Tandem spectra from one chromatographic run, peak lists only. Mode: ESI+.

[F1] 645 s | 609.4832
117.961,15
133.053,11
183.073,17
301.213,75
302.228,17
353.244,100
354.250,29
524.930,12
526.414,12
547.291,9

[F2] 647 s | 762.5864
262.146,10
306.139,11
494.340,14
495.345,10
538.335,16
650.453,42
651.460,19
731.570,30
759.586,9
762.584,100

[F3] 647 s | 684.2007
167.055,28
221.083,42
225.043,68
239.092,86
299.057,43
341.019,100
355.070,86
359.028,81
429.087,45
431.081,31

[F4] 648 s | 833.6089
123.005,6
165.099,7
267.089,53
285.098,23
721.480,7
722.481,9
773.591,21
774.580,8
831.593,25
833.612,100

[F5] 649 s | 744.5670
195.002,7
318.207,5
345.078,4
349.212,4
609.351,4
662.526,5
676.583,100
677.586,42
678.591,11
742.517,4

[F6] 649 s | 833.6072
115.074,8
120.046,8
267.089,23
285.101,16
305.162,8
355.062,10
719.440,9
773.593,11
831.612,20
833.607,100

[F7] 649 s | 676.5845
163.155,5
229.183,6
375.259,6
427.323,5
564.405,6
608.978,5
652.459,6
672.944,5
674.614,6
676.578,100

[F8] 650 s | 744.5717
163.147,4
195.002,9
299.262,4
307.203,3
635.452,4
676.581,100
677.584,35
678.580,3
698.542,4
742.498,3

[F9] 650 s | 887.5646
592.272,23
593.268,21
594.287,12
610.275,9
684.354,9
779.525,8
828.519,8
869.549,8
885.555,54
887.562,100

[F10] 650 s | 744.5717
95.083,6
195.003,20
507.370,4
676.506,5
676.589,100
677.588,43
678.587,14
698.574,7
699.541,5
741.518,4

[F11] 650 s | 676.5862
95.090,19
136.076,18
145.106,15
161.129,12
335.217,14
393.398,12
435.106,13
673.567,18
674.549,20
676.578,100

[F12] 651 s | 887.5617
165.129,7
245.152,6
528.956,6
592.266,8
593.280,20
593.340,7
594.259,6
885.546,40
885.701,11
887.566,100

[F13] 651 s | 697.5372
115.955,11
239.126,73
317.168,100
318.173,19
335.189,11
419.241,20
517.419,15
518.425,12
694.555,14
697.528,22

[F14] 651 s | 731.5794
117.959,15
219.178,17
349.192,17
365.166,13
617.027,16
708.987,17
710.481,13
728.513,14
729.560,39
731.570,100

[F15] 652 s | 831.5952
141.048,24
239.089,24
259.102,23
265.072,89
267.090,93
283.074,24
285.105,60
355.074,24
828.145,35
831.584,100

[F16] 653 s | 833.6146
190.115,8
221.079,15
267.090,40
283.005,9
285.105,19
394.194,8
578.690,10
831.514,9
831.611,48
833.616,100

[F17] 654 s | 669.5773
113.135,17
149.134,18
422.364,15
448.285,17
551.484,18
617.411,16
650.074,15
667.518,19
667.560,19
669.576,100

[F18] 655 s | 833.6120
147.116,13
223.095,13
236.030,12
249.071,35
257.097,11
267.086,42
285.091,18
608.521,12
831.588,27
833.610,100

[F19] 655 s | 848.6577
165.133,10
267.003,10
323.216,11
356.113,7
636.490,8
706.482,7
805.002,7
845.641,9
846.603,12
848.648,100

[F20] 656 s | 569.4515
233.072,9
235.246,8
289.190,9
297.027,10
316.930,10
380.388,7
486.975,8
566.563,16
567.205,11
569.448,100

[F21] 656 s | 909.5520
539.242,17
576.264,26
577.261,16
662.301,23
662.327,21
663.311,28
664.316,20
906.573,17
906.602,15
909.554,100

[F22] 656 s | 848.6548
177.053,5
232.063,5
261.130,4
279.090,5
305.239,4
479.365,5
845.574,5
845.614,10
846.635,9
848.663,100

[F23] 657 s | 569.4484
112.113,9
301.358,7
329.018,6
332.997,7
427.440,8
503.989,6
523.449,7
526.990,7
527.366,6
569.450,100

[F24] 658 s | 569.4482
117.959,11
171.016,19
229.110,18
323.032,15
385.294,10
396.959,10
477.224,13
566.569,11
567.361,12
569.456,100

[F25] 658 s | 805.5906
113.099,9
173.154,8
184.887,7
525.359,36
597.492,12
599.483,9
621.468,9
802.234,10
802.573,13
805.593,100

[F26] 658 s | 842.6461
102.065,10
254.220,13
308.304,11
471.353,11
730.536,30
731.532,17
822.261,10
840.640,41
840.724,11
842.639,100

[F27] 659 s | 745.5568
195.004,24
309.159,8
521.302,21
522.302,11
633.420,30
634.440,17
676.579,9
743.510,16
743.641,10
745.565,100

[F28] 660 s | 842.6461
334.221,4
412.338,4
630.560,4
665.638,4
730.516,15
731.541,4
731.657,4
840.606,4
840.651,8
842.647,100

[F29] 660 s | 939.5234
529.221,18
535.239,100
536.235,39
661.222,33
813.530,63
814.540,22
815.527,29
835.502,21
836.503,23
939.517,25

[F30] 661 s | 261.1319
133.069,12
161.113,6
199.147,5
261.132,100

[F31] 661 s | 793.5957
192.010,10
234.139,12
341.191,10
478.029,10
513.363,19
514.359,12
657.512,10
677.474,11
729.561,17
793.587,100

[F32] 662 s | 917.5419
517.216,42
535.232,27
552.231,48
595.253,71
621.235,55
639.243,100
639.278,84
640.245,58
899.540,34
901.538,32

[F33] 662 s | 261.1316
126.129,8
164.073,11
183.978,9
189.096,7
218.158,7
232.165,10
245.163,8
246.910,10
259.152,10
261.132,100

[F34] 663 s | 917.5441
517.220,20
552.233,51
580.229,19
594.287,20
621.237,23
623.269,15
639.247,100
640.244,18
848.671,17
917.549,34

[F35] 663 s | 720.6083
97.104,13
413.285,15
439.224,12
441.263,12
561.392,14
649.541,12
653.532,11
718.542,13
718.597,16
720.612,100

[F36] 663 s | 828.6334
179.106,36
207.133,51
222.158,26
245.234,33
252.124,23
391.233,26
391.284,100
631.472,48
745.563,43
826.668,26

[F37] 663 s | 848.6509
355.068,10
527.361,9
784.485,12
844.067,10
844.666,14
845.584,11
845.620,16
846.433,11
846.639,67
848.662,100

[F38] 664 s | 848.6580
222.161,7
230.967,7
363.293,8
675.486,7
734.528,10
844.666,10
845.600,9
845.656,12
846.641,45
848.664,100

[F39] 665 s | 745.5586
195.005,18
521.315,13
523.323,6
633.431,20
634.435,8
635.447,26
636.461,10
742.559,7
743.632,7
745.554,100

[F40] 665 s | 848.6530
207.103,8
239.254,9
297.098,8
359.027,8
604.415,11
734.517,8
818.640,8
844.655,17
846.650,49
848.666,100

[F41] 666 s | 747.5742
195.007,4
523.321,6
524.323,2
633.425,6
635.451,20
636.451,4
637.458,2
743.630,2
745.555,14
747.572,100

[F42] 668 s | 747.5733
115.036,2
195.006,6
523.315,9
633.432,5
635.449,18
636.445,5
743.625,3
745.561,13
745.621,2
747.574,100

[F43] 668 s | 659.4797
125.045,14
136.063,16
156.141,14
251.003,10
379.007,10
381.267,10
516.352,14
591.502,100
592.491,39
656.612,12

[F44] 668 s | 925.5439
551.208,30
569.219,41
627.219,30
645.236,100
646.232,48
647.257,63
682.277,49
683.289,61
923.528,43
925.543,75

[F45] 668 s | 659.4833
136.065,18
194.118,9
283.026,10
288.014,9
575.468,9
591.490,100
592.490,41
593.508,17
656.495,8
657.615,23

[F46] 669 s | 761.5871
164.008,19
195.001,30
325.196,23
591.509,29
700.574,18
719.473,30
759.527,30
759.575,52
759.622,19
761.578,100

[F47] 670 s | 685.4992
211.087,11
233.147,10
308.133,13
357.247,10
377.353,13
409.320,11
617.516,100
618.518,54
665.555,9
683.542,14

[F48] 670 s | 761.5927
164.011,22
195.005,61
279.192,29
605.447,21
621.485,27
690.612,20
758.611,52
758.865,24
759.573,73
761.588,100

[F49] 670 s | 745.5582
195.011,8
337.214,5
409.192,7
521.319,20
601.536,6
633.430,31
634.443,17
635.455,11
743.634,9
745.563,100

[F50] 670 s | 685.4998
168.001,7
169.166,10
267.254,8
277.131,8
339.225,8
375.182,8
617.510,100
618.507,20
619.530,11
682.391,12

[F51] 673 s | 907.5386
547.263,15
548.265,15
575.265,25
593.290,13
606.298,14
607.243,16
627.267,13
661.302,33
904.542,24
907.539,100

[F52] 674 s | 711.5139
126.055,6
160.119,6
375.284,6
440.382,7
441.303,6
474.974,7
643.525,100
644.531,53
644.592,10
645.544,11

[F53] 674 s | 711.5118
255.110,7
291.190,11
295.245,6
594.460,8
643.529,100
644.495,11
644.536,52
645.518,9
646.581,7
709.537,9

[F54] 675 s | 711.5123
311.256,10
333.295,12
365.199,11
430.351,12
529.446,10
643.532,100
643.601,13
644.536,31
645.533,16
668.725,10

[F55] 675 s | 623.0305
142.934,16
290.927,32
351.961,14
393.962,17
455.981,41
475.995,25
477.985,51
540.005,100
558.018,40
623.034,89

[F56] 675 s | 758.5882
195.005,40
319.226,16
575.425,12
626.550,13
690.601,100
691.601,68
701.556,13
756.478,16
756.583,16
756.998,18

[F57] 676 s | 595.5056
97.102,9
117.963,8
317.208,100
318.213,16
319.225,5
329.204,7
460.230,6
592.593,8
593.331,5
593.505,12

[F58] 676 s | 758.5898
195.005,31
239.235,9
690.600,100
691.608,30
692.615,27
712.587,11
713.591,12
739.821,9
755.573,11
756.590,18

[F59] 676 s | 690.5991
167.110,8
226.123,6
297.070,10
377.181,7
410.281,7
421.274,11
505.339,6
625.476,7
688.575,9
690.605,100

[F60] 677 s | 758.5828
195.004,14
263.237,6
279.190,6
545.448,4
575.429,4
690.602,100
691.598,34
692.604,12
712.578,11
755.588,7

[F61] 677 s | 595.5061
311.298,7
317.208,100
318.212,36
319.217,6
505.221,7
516.954,6
592.529,5
593.160,7
593.584,9
595.499,16

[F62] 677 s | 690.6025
293.212,18
385.104,12
493.233,13
534.434,11
553.285,12
569.578,11
592.477,10
626.224,11
688.625,24
690.596,100

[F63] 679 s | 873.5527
109.101,10
503.245,23
504.237,11
535.234,60
536.233,20
594.244,32
595.256,100
596.265,32
870.664,13
873.555,90

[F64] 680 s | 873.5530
350.235,4
503.253,10
535.236,36
536.243,18
563.224,4
594.253,21
595.252,100
596.257,24
597.264,9
873.541,39

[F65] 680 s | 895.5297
385.357,5
453.659,5
541.221,100
542.176,6
542.225,41
543.226,17
587.228,7
616.219,5
617.230,27
895.542,14

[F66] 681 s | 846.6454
334.203,8
409.291,9
462.327,8
489.380,8
734.507,14
811.683,8
844.051,11
844.572,7
845.104,18
846.643,100

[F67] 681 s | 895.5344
449.308,10
541.228,100
542.226,56
543.226,21
617.232,48
618.254,34
666.371,10
678.948,12
744.827,13
827.404,14

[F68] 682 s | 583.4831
133.096,8
133.980,7
163.110,7
233.109,11
501.187,6
537.504,7
540.352,6
545.047,10
558.028,11
583.484,100

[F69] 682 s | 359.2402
239.126,5
241.183,18
253.857,10
255.067,12
305.141,11
312.326,8
339.293,25
357.208,15
359.240,100

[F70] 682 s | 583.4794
220.082,9
282.276,6
305.205,9
409.371,6
469.249,6
503.443,5
519.014,5
536.351,6
565.533,6
583.486,100

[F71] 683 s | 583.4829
117.959,9
120.079,8
188.182,7
316.940,7
373.895,8
413.202,8
580.479,7
580.518,8
581.468,7
583.482,100

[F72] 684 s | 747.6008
195.002,46
634.445,12
678.595,100
679.605,50
680.622,15
744.143,18
744.544,15
745.150,12
745.526,20
745.564,15

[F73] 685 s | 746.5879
195.008,17
678.522,8
678.599,100
679.606,36
680.615,13
700.577,7
743.525,20
744.158,9
744.519,11
746.577,10

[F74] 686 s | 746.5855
137.064,6
195.001,4
678.600,100
679.605,44
680.610,7
743.522,7
744.163,6
744.491,5
744.535,7
744.660,4

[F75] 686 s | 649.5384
117.967,12
173.994,7
236.069,6
337.100,9
544.972,7
561.360,8
647.442,14
647.512,20
647.560,11
649.532,100

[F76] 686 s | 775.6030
95.077,10
221.231,10
377.157,12
461.355,11
645.469,100
646.473,26
647.468,22
758.582,11
773.619,24
775.614,42

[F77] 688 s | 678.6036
204.898,17
206.039,12
221.229,12
226.109,12
229.119,19
258.101,13
572.156,13
675.592,26
676.553,24
678.609,100

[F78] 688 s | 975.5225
553.221,100
554.229,38
575.204,17
619.199,23
629.238,39
630.260,16
633.204,16
907.536,43
908.536,36
909.547,35

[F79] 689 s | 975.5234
553.232,90
554.206,28
554.244,27
575.200,29
597.216,43
619.216,27
629.231,100
630.242,40
907.530,84
909.527,38

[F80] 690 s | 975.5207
553.227,65
554.217,25
554.256,16
629.244,82
630.211,17
907.529,100
908.537,49
909.534,15
909.581,13
929.493,19

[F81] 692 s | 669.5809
112.094,12
151.151,11
177.165,10
298.252,12
311.298,11
605.521,12
666.608,21
667.401,11
667.573,15
669.585,100

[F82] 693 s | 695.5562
206.952,13
310.285,9
467.348,35
468.360,15
468.414,11
559.133,11
575.373,9
623.426,11
693.397,9
695.562,100

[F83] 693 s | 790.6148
402.259,3
410.224,3
420.271,15
421.272,8
482.841,3
722.628,100
723.634,40
724.643,8
787.597,3
788.630,3

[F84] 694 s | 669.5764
97.098,12
218.152,10
226.116,9
329.735,13
420.365,8
584.515,8
618.110,9
625.559,8
667.531,8
669.581,100

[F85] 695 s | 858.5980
148.089,9
206.079,10
263.205,10
266.034,8
629.469,8
722.623,100
723.539,8
723.612,25
724.560,11
855.241,10

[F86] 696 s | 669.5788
117.964,17
259.170,11
283.275,11
316.292,13
350.960,14
459.133,11
572.027,10
667.364,11
667.582,23
669.580,100

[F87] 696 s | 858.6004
420.275,10
504.247,10
654.193,10
722.633,100
723.631,60
724.659,21
728.617,12
802.224,10
825.624,12
856.384,12

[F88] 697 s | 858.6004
225.037,10
323.277,9
714.561,9
722.630,100
723.635,37
725.028,10
748.471,9
748.979,9
855.658,9
856.204,9

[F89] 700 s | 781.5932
184.074,46
198.978,26
207.102,27
214.158,17
305.115,17
525.355,22
575.511,19
597.481,18
647.587,41
781.586,100

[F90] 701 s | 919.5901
195.016,14
361.248,10
581.271,17
581.410,13
640.283,26
641.298,44
642.309,30
914.722,10
917.672,14
919.599,100

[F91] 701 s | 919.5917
555.439,16
581.279,24
582.289,15
640.288,59
641.290,92
642.304,39
643.297,25
770.339,13
782.615,17
919.585,100

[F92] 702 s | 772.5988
195.008,26
205.107,14
353.234,16
515.393,19
598.495,14
704.612,100
705.612,31
706.651,17
769.579,17
770.586,40

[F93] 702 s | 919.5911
569.237,7
581.273,44
582.272,12
640.287,49
641.201,8
641.289,79
642.305,40
887.538,7
887.587,7
919.589,100

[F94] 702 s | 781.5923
131.091,22
155.065,16
172.032,19
184.073,100
185.075,20
218.987,19
247.125,19
575.506,22
597.490,23
779.646,16

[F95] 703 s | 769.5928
167.075,14
195.003,13
197.104,13
206.105,15
234.026,13
312.210,13
704.623,84
705.620,18
767.488,26
769.590,100

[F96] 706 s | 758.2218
149.044,24
195.007,26
281.052,100
282.051,25
299.064,56
341.018,36
355.071,32
359.035,27
415.040,44
503.096,21

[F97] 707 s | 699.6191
217.041,19
274.985,14
309.008,13
319.252,13
421.055,20
429.003,17
602.519,12
618.019,12
651.314,12
699.623,100

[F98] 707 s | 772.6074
161.095,10
161.134,11
551.247,11
599.480,9
670.918,11
704.614,100
705.622,67
705.742,10
706.627,28
726.596,12

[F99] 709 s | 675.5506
175.158,10
277.223,7
355.154,9
469.321,7
563.431,19
572.029,7
626.469,7
640.425,7
673.612,10
675.549,100

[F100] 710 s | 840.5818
154.992,8
301.205,9
343.224,9
349.227,8
704.622,100
705.620,55
706.631,16
761.986,9
814.721,9
838.752,8

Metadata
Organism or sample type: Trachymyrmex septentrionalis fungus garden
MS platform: maXis
Study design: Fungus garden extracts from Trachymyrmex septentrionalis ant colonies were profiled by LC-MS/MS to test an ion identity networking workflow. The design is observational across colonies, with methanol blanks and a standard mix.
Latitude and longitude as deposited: 35.88 N, 78.76 W
Extract: dichloromethane-methanol 2:1
Material: fungus garden
Method: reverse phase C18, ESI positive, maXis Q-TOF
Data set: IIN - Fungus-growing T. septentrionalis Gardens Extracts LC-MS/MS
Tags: Trachymyrmex septentrionalis, Fungus-growing ants
